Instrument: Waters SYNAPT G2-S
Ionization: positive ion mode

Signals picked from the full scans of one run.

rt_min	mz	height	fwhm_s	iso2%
10.12	692.436	1.1e4	51	-
10.12	721.048	1.1e4	34	-
10.12	779.487	9.1e3	50	-
10.12	728.864	8.5e3	38	-
10.12	670.425	8.5e3	42	-
10.12	707.269	8.3e3	38	-
10.12	758.878	8.2e3	17	-
10.12	729.854	7.3e3	42	-
10.12	635.400	6.6e3	34	-
10.12	700.638	6.5e3	50	-
10.12	698.937	6.3e3	35	-
10.12	757.886	5.8e3	17	-
10.12	724.114	5.6e3	50	-
10.12	750.964	5.0e3	21	-
10.18	762.485	1.2e4	51	-
10.18	702.261	7.9e3	34	-
10.18	815.524	7.4e3	47	-
10.18	715.441	6.9e3	42	-
10.18	667.915	5.8e3	42	-
10.24	820.513	7.5e3	38	-
10.24	824.532	7.2e3	29	-
10.32	761.481	8.9e3	55	-
10.32	808.507	7.8e3	42	-
10.32	770.683	7.4e3	16	-
10.32	661.423	6.3e3	38	-
10.32	733.960	6.1e3	29	-
10.32	752.875	5.4e3	24	-
10.32	743.795	5.0e3	21	-
10.32	832.538	3.7e3	38	-
10.38	803.504	8.3e3	33	-
10.38	731.470	7.1e3	46	-
10.38	753.074	6.8e3	17	-
10.38	653.413	6.1e3	29	-
10.38	723.854	5.8e3	24	-
10.38	714.851	5.5e3	26	-
10.38	804.518	5.5e3	51	-
10.38	695.942	5.5e3	34	-
10.38	752.081	5.2e3	45	-
10.38	743.273	5.0e3	29	-
10.38	681.434	4.8e3	58	-
10.38	794.297	4.7e3	24	-
10.38	718.951	4.7e3	22	-
10.38	697.104	4.5e3	70	-
10.38	741.974	4.5e3	17	-
10.38	760.688	4.0e3	17	-
10.38	746.485	3.9e3	43	-
10.38	799.903	3.8e3	51	-
10.46	721.457	8.7e3	54	-
10.46	773.290	8.2e3	34	-
10.46	703.441	7.8e3	33	-
10.46	659.413	7.0e3	50	-
10.46	686.439	6.4e3	58	-
10.46	706.242	6.3e3	29	-
10.46	756.488	6.0e3	34	-
10.46	713.859	5.9e3	41	-
10.46	697.242	5.8e3	21	-
10.46	672.917	5.7e3	21	-
10.46	746.465	5.5e3	41	-
10.46	782.290	5.4e3	17	-
10.46	764.675	5.4e3	38	-
10.46	679.925	5.4e3	62	-
10.46	743.079	5.3e3	34	-
10.46	792.997	5.0e3	43	-
10.46	697.633	5.0e3	29	-
10.46	768.499	4.8e3	38	-
10.46	735.064	4.7e3	26	-
10.46	790.107	4.4e3	17	-
10.46	727.959	3.9e3	63	-
10.46	801.911	3.6e3	29	-
10.52	734.474	9.0e3	33	-
10.52	671.423	6.9e3	29	-
10.52	742.466	6.7e3	45	-
10.52	781.301	5.9e3	29	-
10.52	733.475	5.4e3	62	-
10.52	756.074	5.3e3	33	-
10.52	752.467	5.2e3	29	-
10.52	696.938	5.1e3	21	-
10.52	743.481	4.7e3	43	-
10.52	737.970	4.6e3	29	-
10.52	755.677	4.5e3	29	-
10.52	727.058	4.5e3	24	-
10.52	765.275	4.0e3	26	-
10.52	689.764	3.6e3	83	-
10.52	764.281	3.6e3	17	-
10.60	829.528	8.4e3	21	-
10.60	688.430	7.6e3	34	-
10.60	700.435	6.8e3	21	-
10.60	692.428	6.3e3	58	-
10.60	699.766	6.3e3	29	-
10.60	729.858	6.0e3	21	-
10.60	755.873	5.5e3	26	-
10.60	794.098	5.3e3	46	-
10.60	849.535	5.2e3	21	-
10.60	793.900	5.2e3	21	-
10.60	710.950	5.1e3	50	-
10.60	709.246	4.9e3	26	-
10.60	773.683	4.9e3	34	-
10.60	725.668	4.7e3	16	-
10.60	759.982	4.7e3	33	-
10.60	717.848	4.6e3	21	-
10.60	716.945	4.5e3	45	-
10.60	762.312	4.4e3	41	-
10.60	784.994	4.4e3	29	-
10.60	754.883	4.3e3	51	-
10.60	633.397	4.2e3	16	-
10.60	688.632	4.1e3	21	-
10.60	641.405	4.0e3	21	-
10.60	668.081	3.7e3	41	-
10.60	671.215	3.6e3	21	-
10.67	758.566	1.6e4	29	-
10.67	780.548	1.2e4	26	-
10.67	687.437	6.7e3	67	-
10.67	747.477	6.2e3	21	-
10.67	740.460	6.1e3	46	-
10.67	767.682	4.4e3	38	-
10.67	695.454	3.6e3	17	-
10.67	787.896	3.4e3	36	-
10.73	797.509	6.5e3	50	-
10.73	728.467	5.5e3	58	-
10.73	698.446	5.1e3	46	-
10.73	713.954	4.7e3	21	-
10.73	776.091	4.6e3	21	-
10.73	786.502	4.5e3	24	-
10.73	758.291	4.4e3	21	-
10.73	716.780	4.4e3	29	-
10.73	705.949	4.2e3	21	-
10.73	738.267	4.1e3	29	-
10.73	732.962	3.6e3	21	-
10.81	729.466	8.5e3	29	-
10.81	757.475	6.2e3	41	-
10.81	700.447	4.7e3	17	-
10.81	770.677	4.5e3	29	-
10.81	643.403	4.3e3	36	-
10.81	820.521	4.3e3	41	-
10.81	669.421	4.2e3	45	-
10.81	675.427	4.0e3	58	-
10.81	758.079	4.0e3	26	-
10.81	712.636	3.9e3	33	-
10.81	694.430	3.8e3	102	-
10.81	712.044	3.8e3	25	-
10.81	645.406	3.7e3	17	-
10.87	809.527	4.8e3	55	-
10.87	816.520	4.6e3	26	-
10.87	775.497	3.5e3	75	-
10.95	741.477	4.4e3	41	-
10.95	840.531	4.2e3	34	-
10.95	821.525	4.2e3	25	-
10.95	690.249	4.0e3	22	-
10.95	739.480	3.5e3	51	-
10.95	780.500	3.4e3	29	-
11.01	787.500	6.9e3	29	-
11.01	744.468	5.1e3	29	-
11.01	720.450	4.2e3	41	-
11.01	801.517	3.6e3	46	-
11.09	703.451	4.5e3	54	-
11.09	711.775	4.4e3	24	-
11.09	732.260	4.2e3	29	-
11.09	790.494	4.1e3	37	-
11.09	694.598	3.9e3	29	-
11.09	748.881	3.7e3	17	-
11.09	688.427	3.7e3	29	-
11.09	711.606	3.6e3	24	-
11.09	798.515	3.4e3	53	-
11.15	735.458	5.5e3	58	-
11.15	767.496	4.4e3	53	-
11.21	808.514	4.5e3	49	-
11.21	718.457	4.3e3	63	-
11.21	710.460	3.6e3	21	-
11.29	789.495	4.2e3	29	-
11.29	712.457	3.8e3	41	-
11.29	759.480	3.6e3	51	-
11.35	723.463	4.8e3	37	-
11.49	689.438	3.5e3	29	-
11.57	704.456	3.8e3	71	-
11.69	829.530	8.4e3	24	38
11.69	685.432	7.8e3	24	-
13.20	124.087	1.4e4	24	-
13.26	103.956	2.1e4	17	-
13.26	144.983	1.1e4	22	-
13.26	105.954	8.5e3	22	-
13.26	146.981	4.9e3	22	-
13.35	359.240	5.0e3	32	-
13.41	806.567	1.3e4	17	-
13.41	724.442	4.7e3	14	-
13.41	767.480	4.6e3	29	-
13.41	747.464	4.5e3	26	-
13.41	766.479	4.5e3	24	-
13.41	846.524	4.5e3	21	-
13.41	769.475	4.1e3	26	-
13.41	194.118	3.6e3	16	-
13.55	122.964	1.2e4	12	-
13.55	108.962	4.8e3	15	-
13.55	246.862	3.6e3	15	-
13.61	113.964	6.4e4	35	-
13.61	141.959	1.2e4	32	-
13.69	241.884	8.5e3	17	-
13.69	213.889	5.3e3	20	-
13.69	184.885	3.8e3	17	-
13.97	137.988	2.6e4	48	-
13.97	158.962	4.0e3	56	-
